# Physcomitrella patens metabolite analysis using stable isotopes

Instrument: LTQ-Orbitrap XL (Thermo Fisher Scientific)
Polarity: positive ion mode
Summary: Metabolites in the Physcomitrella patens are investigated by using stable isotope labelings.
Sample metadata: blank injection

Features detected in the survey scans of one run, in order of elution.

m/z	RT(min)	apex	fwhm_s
612.520	53.94	8.0e3	41
787.308	53.99	1.3e4	306
738.624	53.99	8.6e3	181
332.207	53.99	8.3e3	32
403.299	53.99	8.2e3	54
539.435	53.99	8.0e3	22
561.455	53.99	7.7e3	30
658.562	53.99	7.6e3	22
556.530	53.99	6.7e3	27
667.607	53.99	6.5e3	24
704.531	54.03	9.9e3	168
748.558	54.03	9.9e3	57
586.343	54.03	9.0e3	139
498.416	54.03	8.4e3	16
936.343	54.03	7.8e3	24
467.305	54.03	6.8e3	11
584.474	54.08	1.4e4	35
464.322	54.08	1.1e4	227
650.484	54.08	9.4e3	68
758.614	54.08	9.3e3	183
548.489	54.08	9.1e3	41
724.609	54.08	8.7e3	30
690.516	54.08	8.4e3	98
1106.336	54.08	6.6e3	33
738.486	54.12	1.6e4	33
453.341	54.12	1.6e4	24
450.270	54.12	1.5e4	588
778.229	54.12	1.3e4	117
490.374	54.12	1.2e4	14
418.244	54.12	1.2e4	372
743.623	54.12	1.2e4	131
670.562	54.12	1.1e4	354
594.385	54.12	9.1e3	208
797.162	54.12	8.9e3	14
640.588	54.12	8.3e3	79
538.359	54.12	8.3e3	162
550.505	54.12	7.9e3	33
570.473	54.12	7.5e3	122
434.239	54.17	6.5e3	27
392.228	54.21	9.7e3	554
632.510	54.26	1.8e4	152
480.317	54.26	1.7e4	362
540.448	54.26	1.7e4	36
454.265	54.26	1.7e4	368
617.446	54.26	1.7e4	43
844.615	54.26	1.7e4	157
659.557	54.26	1.7e4	46
478.447	54.26	1.1e4	55
533.417	54.26	7.9e3	14
654.567	54.26	7.7e3	98
700.610	54.26	7.5e3	30
664.500	54.30	1.7e4	106
477.471	54.30	6.6e3	16
716.229	54.35	1.4e4	76
603.495	54.35	1.0e4	24
730.583	54.39	1.8e4	292
672.541	54.39	1.7e4	208
770.651	54.39	1.2e4	298
620.437	54.39	1.0e4	44
431.385	54.39	9.1e3	14
633.514	54.39	8.5e3	19
672.526	54.39	8.2e3	11
532.385	54.39	7.6e3	22
546.400	54.39	7.3e3	44
939.286	54.39	7.2e3	66
702.625	54.44	1.8e4	301
552.338	54.44	1.7e4	322
756.598	54.44	1.5e4	264
1338.606	54.44	1.5e4	259
835.562	54.44	1.2e4	19
564.374	54.44	1.1e4	508
628.551	54.44	8.7e3	151
508.348	54.44	8.5e3	158
556.494	54.44	8.1e3	30
788.553	54.44	7.2e3	33
862.323	54.44	7.2e3	60
1266.588	54.44	6.5e3	38
531.409	54.44	6.4e3	22
474.270	54.44	5.5e3	16
556.333	54.48	1.9e4	395
538.322	54.48	1.8e4	536
498.291	54.48	1.8e4	248
480.369	54.48	1.6e4	93
456.280	54.48	1.5e4	256
380.228	54.48	1.5e4	429
772.593	54.48	1.4e4	178
446.275	54.48	1.4e4	346
534.327	54.48	1.4e4	493
584.525	54.48	1.4e4	122
550.322	54.48	1.2e4	495
642.530	54.48	1.2e4	240
594.349	54.48	1.2e4	292
1341.605	54.48	1.0e4	241
198.142	54.48	1.0e4	38
652.390	54.48	9.7e3	208
579.539	54.48	9.2e3	41
546.364	54.48	9.1e3	109
634.380	54.48	8.5e3	68
819.567	54.48	8.5e3	36
566.318	54.48	8.1e3	65
673.508	54.48	7.6e3	41
656.583	54.48	7.2e3	22
686.593	54.48	6.7e3	46
744.526	54.48	6.6e3	19
718.547	54.48	6.5e3	27
774.537	54.48	5.7e3	27
604.442	54.53	1.6e4	95
516.302	54.53	1.6e4	365
496.421	54.53	1.5e4	27
536.343	54.53	1.5e4	292
424.254	54.53	1.4e4	685
580.369	54.53	1.4e4	405
584.488	54.53	1.2e4	253
424.291	54.53	1.1e4	292
660.505	54.53	1.1e4	370
608.364	54.53	1.1e4	229
446.311	54.53	1.0e4	205
630.370	54.53	1.0e4	122
804.584	54.53	1.0e4	211
727.628	54.53	1.0e4	211
586.504	54.53	1.0e4	338
935.346	54.53	9.6e3	349
620.546	54.53	9.2e3	41
722.492	54.53	8.0e3	22
676.464	54.53	7.9e3	33
558.401	54.53	7.7e3	33
729.608	54.53	7.4e3	68
717.608	54.53	7.4e3	41
488.359	54.53	7.2e3	38
800.625	54.53	7.1e3	36
582.348	54.53	7.1e3	30
756.635	54.57	1.6e4	330
376.233	54.57	1.5e4	690
614.536	54.57	1.2e4	272
628.500	54.57	1.1e4	16
626.375	54.57	1.0e4	423
504.390	54.57	8.9e3	33
394.244	54.62	1.1e4	612
729.571	54.62	9.7e3	298
911.704	54.62	7.9e3	41
235.181	54.62	6.6e3	30
580.333	54.62	6.3e3	27
436.254	54.67	1.8e4	544
637.392	54.67	1.2e4	14
672.436	54.67	1.2e4	189
452.395	54.67	8.2e3	14
523.361	54.67	6.5e3	14
1264.586	54.71	8.4e3	116
496.364	54.71	8.0e3	30
510.328	54.71	7.1e3	33
673.545	54.76	7.2e3	52
825.434	54.76	6.6e3	65
564.338	54.80	9.7e3	327
678.479	54.80	9.0e3	55
478.265	54.80	8.4e3	68
483.300	54.80	7.4e3	44
422.239	54.85	9.0e3	103
488.395	54.85	8.2e3	27
742.583	54.89	1.6e4	330
747.456	54.89	1.6e4	214
863.592	54.89	1.6e4	38
822.469	54.89	1.2e4	248
498.327	54.89	9.1e3	114
382.243	54.89	9.1e3	203
670.598	54.89	9.1e3	137
548.380	54.89	7.4e3	16
748.449	54.89	6.7e3	25
742.619	54.94	1.7e4	348
460.291	54.94	1.3e4	493
478.353	54.94	1.2e4	127
699.597	54.94	1.0e4	317
1176.726	54.94	9.7e3	11
590.354	54.94	8.1e3	140
700.609	54.94	7.7e3	46
586.468	54.94	7.4e3	38
824.432	54.99	1.4e4	349
514.322	54.99	1.2e4	179
576.426	54.99	1.1e4	16
710.629	54.99	9.6e3	274
576.338	54.99	9.0e3	219
762.574	54.99	7.6e3	55
630.370	54.99	7.5e3	14
830.598	54.99	7.4e3	86
366.249	54.99	7.3e3	167
1106.335	54.99	7.3e3	60
656.583	54.99	6.8e3	16
772.557	54.99	6.7e3	63
712.609	55.03	1.7e4	295
684.541	55.03	1.6e4	60
434.275	55.03	1.6e4	552
656.509	55.03	1.5e4	60
462.270	55.03	1.5e4	426
718.510	55.03	1.5e4	187
1252.376	55.03	1.4e4	261
612.359	55.03	1.3e4	271
702.552	55.03	1.3e4	341
492.281	55.03	1.2e4	439
686.557	55.03	1.2e4	235
600.520	55.03	1.2e4	382
608.546	55.03	1.1e4	65
732.599	55.03	1.1e4	259
572.328	55.03	1.1e4	135
452.286	55.03	1.0e4	604
580.515	55.03	9.6e3	89
610.380	55.03	9.5e3	539
1265.588	55.03	8.8e3	130
740.603	55.03	8.6e3	38
731.587	55.03	8.3e3	78
643.633	55.03	8.2e3	14
732.563	55.03	7.8e3	68
666.406	55.03	7.4e3	65
741.644	55.03	6.8e3	22
474.343	55.03	6.6e3	16
574.431	55.03	6.5e3	36
512.307	55.08	1.8e4	423
860.326	55.08	1.7e4	349
934.345	55.08	1.5e4	211
968.511	55.08	1.3e4	180
518.333	55.08	1.3e4	385
684.577	55.08	1.3e4	290
536.307	55.08	1.1e4	390
570.349	55.08	1.1e4	380
770.614	55.08	1.0e4	183
642.567	55.08	1.0e4	335
592.369	55.08	1.0e4	266
198.146	55.08	9.8e3	38
709.515	55.08	9.4e3	226
676.500	55.08	9.3e3	246
528.301	55.08	9.0e3	46
574.344	55.08	8.7e3	71
798.682	55.08	8.4e3	44
448.254	55.08	8.2e3	205
786.573	55.08	8.2e3	68
648.468	55.08	7.9e3	52
658.562	55.08	6.1e3	46
476.286	55.12	1.9e4	317
674.484	55.12	1.8e4	25
732.457	55.12	1.5e4	266
1323.397	55.12	1.4e4	287
596.473	55.12	1.4e4	30
656.546	55.12	1.4e4	319
614.375	55.12	1.1e4	245
715.592	55.12	9.8e3	63
754.619	55.12	9.2e3	79
704.495	55.12	8.6e3	55
624.359	55.12	8.6e3	14
712.645	55.12	7.8e3	102
618.385	55.12	7.5e3	38
718.620	55.12	7.2e3	30
648.395	55.12	6.9e3	22
522.291	55.12	5.7e3	25
802.568	55.17	1.1e4	370
598.504	55.17	1.1e4	341
876.605	55.17	1.0e4	238
806.476	55.17	8.7e3	150
744.599	55.17	7.7e3	27
637.392	55.21	1.9e4	16
614.499	55.21	1.7e4	279
582.546	55.21	1.4e4	38
490.301	55.21	1.3e4	264
510.291	55.21	1.3e4	485
490.338	55.21	1.3e4	495
602.499	55.21	1.2e4	356
668.583	55.21	1.2e4	243
474.379	55.21	1.1e4	27
506.296	55.21	1.1e4	444
670.401	55.21	9.5e3	101
566.353	55.21	9.4e3	99
724.609	55.21	9.0e3	108
620.400	55.21	8.5e3	30
468.280	55.21	8.3e3	170
556.494	55.21	7.9e3	33
558.349	55.21	7.5e3	55
474.306	55.21	6.9e3	90
462.306	55.26	1.9e4	433
520.348	55.26	1.4e4	211
508.312	55.26	1.4e4	403
712.572	55.26	1.2e4	205
696.614	55.26	1.0e4	140
534.291	55.26	9.8e3	158
520.457	55.26	9.2e3	22
542.441	55.26	8.9e3	27
518.478	55.26	8.4e3	38
532.312	55.26	8.1e3	52
710.593	55.26	8.0e3	16
550.358	55.26	7.0e3	24
847.598	55.30	9.2e3	46
578.426	55.30	8.9e3	19
390.285	55.30	8.8e3	162
578.391	55.30	7.7e3	33
757.638	55.30	7.0e3	41
674.557	55.30	6.8e3	60
845.618	55.30	6.7e3	11
1009.365	55.30	6.0e3	33
646.525	55.35	6.8e3	78
252.217	55.35	6.5e3	30
436.290	55.39	1.0e4	200
334.222	55.39	6.7e3	88
434.238	55.39	6.1e3	24
740.640	55.44	1.3e4	341
492.317	55.44	1.1e4	393
360.238	55.44	9.7e3	251
748.558	55.44	9.4e3	49
671.478	55.44	8.9e3	24
643.497	55.44	8.3e3	46
768.671	55.44	8.1e3	107
618.493	55.44	7.9e3	55
452.394	55.44	7.8e3	14
742.546	55.44	7.5e3	44
526.322	55.44	7.0e3	43
786.572	55.44	6.6e3	77
498.415	55.44	6.4e3	33
532.421	55.48	1.9e4	19
450.306	55.48	1.3e4	1177
582.509	55.48	9.8e3	91
548.343	55.48	9.4e3	243
612.520	55.48	8.3e3	113
538.519	55.48	8.2e3	65
518.296	55.48	7.9e3	75
550.628	55.48	7.9e3	35
630.369	55.48	7.5e3	85
347.150	55.48	7.3e3	24
654.567	55.48	7.2e3	19
570.457	55.48	6.9e3	14
652.588	55.48	6.3e3	16
655.606	55.48	6.1e3	43
479.304	55.48	6.0e3	43
713.612	55.48	5.8e3	22
548.379	55.48	5.4e3	14
612.504	55.53	8.5e3	14
680.583	55.53	6.1e3	35
502.301	55.53	6.0e3	16
610.343	55.53	5.8e3	48
444.296	55.53	5.3e3	19
544.391	55.58	1.5e4	22
430.280	55.58	6.6e3	72
588.410	55.58	6.3e3	27
782.687	55.58	5.6e3	32
702.478	55.62	1.2e4	73
789.592	55.62	1.1e4	151
198.147	55.62	9.1e3	38
724.645	55.62	8.2e3	140
1266.586	55.62	7.3e3	30
523.331	55.62	6.5e3	11
696.577	55.62	6.5e3	19
672.614	55.62	5.4e3	32
434.311	55.67	7.5e3	64
738.486	55.67	7.4e3	25
891.277	55.67	7.3e3	25
670.401	55.67	7.0e3	14
726.588	55.67	6.9e3	27
582.348	55.67	5.9e3	24
568.478	55.71	1.1e4	14
965.296	55.71	1.0e4	44
1039.315	55.71	8.5e3	30
544.421	55.71	7.5e3	30
1008.364	55.71	6.8e3	46
620.400	55.71	6.7e3	37
578.426	55.76	9.9e3	16
600.447	55.76	9.2e3	121
710.432	55.76	7.0e3	45
466.265	55.76	6.5e3	72
578.390	55.80	6.7e3	29
892.277	55.80	6.1e3	16
568.442	55.80	5.4e3	13
572.488	55.85	1.0e4	211
782.650	55.85	6.0e3	42
596.473	55.90	8.6e3	16
518.405	55.90	8.2e3	22
717.534	55.90	7.5e3	64
588.483	55.90	7.1e3	29
474.270	55.90	6.8e3	22
530.405	55.90	6.8e3	24
610.624	55.90	5.1e3	16
494.332	55.90	4.7e3	21
524.452	55.94	1.4e4	16
617.445	55.94	1.2e4	64
863.592	55.94	8.8e3	24
550.504	55.94	8.7e3	83
504.462	55.94	6.8e3	26
630.530	55.94	6.5e3	18
416.264	55.94	6.5e3	53
678.479	55.94	5.9e3	29
656.582	55.94	5.9e3	16
788.611	55.94	5.4e3	19
628.515	55.98	1.2e4	370
524.307	55.98	9.7e3	480
560.452	55.98	9.3e3	50
576.418	55.98	7.9e3	21
890.620	55.98	7.9e3	37
652.587	55.98	7.6e3	24
862.323	55.98	7.0e3	37
658.561	55.98	6.8e3	45
776.552	55.98	5.6e3	18
574.343	55.98	5.5e3	16
538.483	56.02	8.1e3	13
374.290	56.02	5.9e3	27
636.592	56.07	9.3e3	26
568.530	56.07	9.3e3	94
618.384	56.07	8.3e3	44
